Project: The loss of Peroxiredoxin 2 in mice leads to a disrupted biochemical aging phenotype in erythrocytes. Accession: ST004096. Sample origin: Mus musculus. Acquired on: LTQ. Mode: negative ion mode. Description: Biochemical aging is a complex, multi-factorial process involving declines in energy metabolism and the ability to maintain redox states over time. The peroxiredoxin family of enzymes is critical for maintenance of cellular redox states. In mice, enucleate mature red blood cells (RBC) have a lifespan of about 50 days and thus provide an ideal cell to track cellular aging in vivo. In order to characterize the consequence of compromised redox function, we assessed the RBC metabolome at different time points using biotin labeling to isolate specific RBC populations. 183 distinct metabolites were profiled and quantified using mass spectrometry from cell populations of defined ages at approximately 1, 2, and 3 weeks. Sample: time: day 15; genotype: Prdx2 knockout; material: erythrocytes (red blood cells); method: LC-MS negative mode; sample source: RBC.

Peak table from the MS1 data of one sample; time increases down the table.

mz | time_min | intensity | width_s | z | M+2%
234.1 | 6.35 | 3.5e3 | 7 | - | -
394.6 | 6.35 | 3.3e3 | 4 | - | -
482.8 | 6.35 | 2.8e3 | 8 | - | -
524.3 | 6.35 | 2.8e3 | 4 | - | -
552.5 | 6.35 | 2.6e3 | 2 | - | -
407.8 | 6.35 | 2.3e3 | 6 | - | -
468.5 | 6.35 | 2.1e3 | 4 | - | -
359.4 | 6.35 | 1.7e3 | 5 | - | -
422.1 | 6.35 | 1.6e3 | 3 | - | -
504.9 | 6.35 | 1.4e3 | 5 | - | -
647.7 | 6.35 | 1.4e3 | 5 | - | -
464.4 | 6.35 | 1.4e3 | 2 | - | -
334.5 | 6.35 | 8.6e3 | 5 | - | -
300.3 | 6.35 | 8.4e3 | 12 | - | -
250.5 | 6.35 | 7.7e3 | 8 | - | -
416.8 | 6.35 | 7.7e3 | 3 | - | -
274.7 | 6.35 | 5.7e3 | 6 | - | -
384.7 | 6.35 | 4.0e3 | 7 | - | -
238.3 | 6.35 | 3.7e3 | 8 | - | -
419.5 | 6.35 | 3.0e3 | 6 | - | -
263.2 | 6.35 | 2.8e3 | 9 | - | -
377.3 | 6.35 | 2.8e3 | 3 | - | -
479.0 | 6.35 | 2.7e3 | 4 | - | -
471.5 | 6.35 | 2.5e3 | 4 | - | -
513.7 | 6.35 | 2.3e3 | 4 | - | -
475.5 | 6.35 | 2.1e3 | 2 | - | -
518.7 | 6.35 | 2.0e3 | 3 | - | -
602.8 | 6.35 | 1.9e3 | 2 | - | -
487.6 | 6.35 | 1.7e3 | 7 | - | -
491.3 | 6.35 | 1.6e3 | 5 | - | -
330.4 | 6.36 | 5.2e3 | 8 | - | -
356.2 | 6.36 | 4.5e3 | 4 | - | -
442.9 | 6.36 | 3.6e3 | 4 | - | -
321.5 | 6.36 | 3.2e3 | 6 | - | -
452.6 | 6.36 | 2.6e3 | 2 | - | -
472.8 | 6.36 | 2.6e3 | 4 | - | -
348.8 | 6.36 | 2.5e3 | 4 | - | -
390.7 | 6.36 | 2.4e3 | 3 | - | -
816.2 | 6.36 | 2.0e3 | 2 | - | -
336.5 | 6.36 | 1.5e3 | 7 | - | -
